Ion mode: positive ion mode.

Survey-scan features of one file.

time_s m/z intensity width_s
121 129.110 5.1e0 4
122 117.941 1.0e1 4
123 288.190 1.4e1 3
124 153.064 2.0e1 4
125 137.050 1.1e1 3
125 100.512 6.1e0 3
127 210.935 6.0e0 4
128 117.937 1.5e1 5
128 307.066 1.4e1 5
128 102.094 8.2e0 8
129 145.935 1.5e1 5
130 281.033 6.1e0 5
130 130.971 4.8e1 17
131 142.962 6.1e0 3
132 128.954 4.1e1 12
132 145.932 8.5e0 5
133 186.957 2.4e1 4
133 158.004 9.1e0 5
133 100.514 6.1e0 6
134 568.093 2.2e1 2
134 156.966 6.1e0 4
135 139.028 8.1e0 5
136 275.108 3.3e1 4
136 112.968 8.9e0 5
136 156.971 7.1e0 5
138 160.073 2.5e1 4
138 171.994 8.3e0 4
138 209.044 1.8e1 4
139 140.047 9.9e0 6
140 109.030 9.1e0 2
140 249.039 5.3e0 4
140 538.093 3.8e1 3
140 111.026 1.7e1 20
141 117.942 8.6e0 5
141 202.946 7.1e0 4
141 258.882 6.1e0 3
141 186.958 2.2e1 3
142 143.970 1.0e1 3
144 139.048 8.9e0 4
145 139.978 8.2e0 4
146 179.045 2.2e1 4
146 143.958 9.1e0 4
146 130.971 4.1e1 8
146 186.961 2.0e1 2
147 130.968 4.4e1 6
147 121.090 7.1e0 3
147 100.513 6.1e0 5
147 158.007 1.0e1 3
147 102.021 6.1e0 2
148 128.954 4.4e1 7
148 102.097 7.7e0 5
148 143.069 7.1e0 3
148 249.036 5.1e0 3
148 142.966 6.1e0 4
148 258.888 5.1e0 3
150 202.953 6.1e0 3
150 155.013 5.6e0 5
151 116.072 1.7e1 3
151 102.095 7.1e0 5
152 111.987 1.1e1 9
152 180.089 1.2e1 2
152 157.998 1.1e1 4
153 102.019 7.1e0 3
153 186.149 7.1e0 3
154 391.253 7.1e0 3
154 149.060 4.2e1 3
154 103.059 3.1e1 3
155 112.960 8.5e0 4
156 379.146 2.9e1 3
156 435.129 6.1e0 5
157 137.066 2.4e1 3
157 111.023 1.4e1 4
157 311.108 1.9e1 3
157 102.088 6.1e0 3
158 115.966 8.2e0 7
159 120.082 3.3e1 2
159 228.138 9.1e0 2
160 112.019 7.3e0 5
160 141.962 4.3e1 12
161 145.937 1.2e1 5
161 139.030 8.5e0 5
161 143.956 6.1e0 5
162 102.096 6.2e0 6
162 165.058 2.6e1 4
162 111.987 1.6e1 4
164 308.076 3.7e1 5
164 422.134 1.9e1 5
164 100.514 7.1e0 5
164 171.992 6.0e0 4
165 128.956 4.7e1 29
165 290.154 1.1e1 4
165 115.970 8.2e0 5
166 111.022 2.3e1 8
166 100.514 7.1e0 5
166 158.002 1.0e1 9
167 186.952 2.1e1 6
169 182.959 1.0e1 6
169 115.970 1.0e1 7
169 110.023 9.1e0 5
170 102.017 1.1e1 2
170 117.942 5.3e0 6
170 249.031 5.1e0 2
171 203.046 6.1e0 3
173 219.046 4.1e1 3
174 348.056 7.5e0 5
175 102.020 5.1e0 3
175 159.965 8.6e0 7
175 102.094 8.1e0 5
175 139.995 7.1e0 3
176 111.988 1.0e1 4
177 342.197 4.3e1 3
177 110.022 1.1e1 3
177 320.125 2.0e1 3
179 140.962 6.1e0 4
179 112.023 6.1e0 4
180 182.962 7.1e0 4
180 171.992 7.1e0 5
183 117.942 8.1e0 4
184 159.966 8.1e0 3
185 130.971 5.1e1 34
186 100.513 8.1e0 18
186 115.966 1.3e1 3
186 182.978 1.1e1 2
188 145.935 1.1e1 5
188 229.150 3.9e1 5
190 142.969 6.1e0 3
191 102.101 7.1e0 6
191 158.004 1.7e1 3
192 112.962 1.4e1 10
192 117.939 7.8e0 8
193 112.020 8.1e0 6
193 130.069 2.0e1 2
193 162.061 6.1e0 4
194 593.159 2.9e1 4
194 158.007 1.4e1 3
194 188.972 7.1e0 3
195 411.071 3.9e1 3
195 483.014 2.7e1 3
195 420.123 2.0e1 3
195 157.028 7.1e0 4
195 113.062 6.1e0 3
195 129.039 6.1e0 4
196 114.976 1.2e1 11
196 110.018 8.1e0 4
197 102.099 9.1e0 8
197 159.963 6.1e0 6
198 145.935 1.7e1 4
198 117.943 8.5e0 5
198 359.214 3.4e1 4
198 117.962 6.1e0 6
199 112.964 1.3e1 5
199 259.104 7.1e0 3
200 117.937 6.7e0 3
200 277.102 6.1e0 5
201 757.160 3.4e1 3
201 758.143 1.8e1 4
202 261.135 3.9e1 3
203 145.930 1.4e1 10
203 130.971 5.3e1 40
203 361.089 6.7e0 5
204 114.978 1.3e1 5
204 114.091 1.0e1 4
204 743.134 1.3e1 3
204 110.027 1.1e1 4
205 599.112 3.0e1 4
205 115.969 1.3e1 3
208 147.048 1.7e1 4
209 787.160 3.4e1 3
209 111.988 1.5e1 5
209 139.024 1.0e1 3
209 110.020 1.0e1 4
209 171.991 8.1e0 5
209 197.077 7.1e0 3
210 113.969 5.3e1 18
211 111.025 3.4e1 41
213 186.953 2.7e1 5
213 102.096 1.1e1 2
215 377.156 2.0e1 4
215 130.164 8.1e0 6
215 128.956 4.8e1 50
215 141.965 3.7e1 6
215 115.968 9.1e0 3
215 744.144 8.1e0 4
216 100.516 5.7e0 4
217 112.023 9.6e0 7
218 436.153 4.4e1 10
218 680.008 3.9e1 3
218 683.030 1.6e1 3
218 111.987 1.2e1 9
218 1214.108 5.4e1 3
219 543.998 9.1e0 3
219 130.013 8.1e0 9
220 169.972 9.1e0 6
220 130.166 6.1e0 6
220 100.512 6.1e0 4
221 177.055 5.3e1 5
221 727.151 1.7e1 3
222 467.091 5.4e1 3
222 728.142 9.1e0 3
223 186.958 3.5e1 7
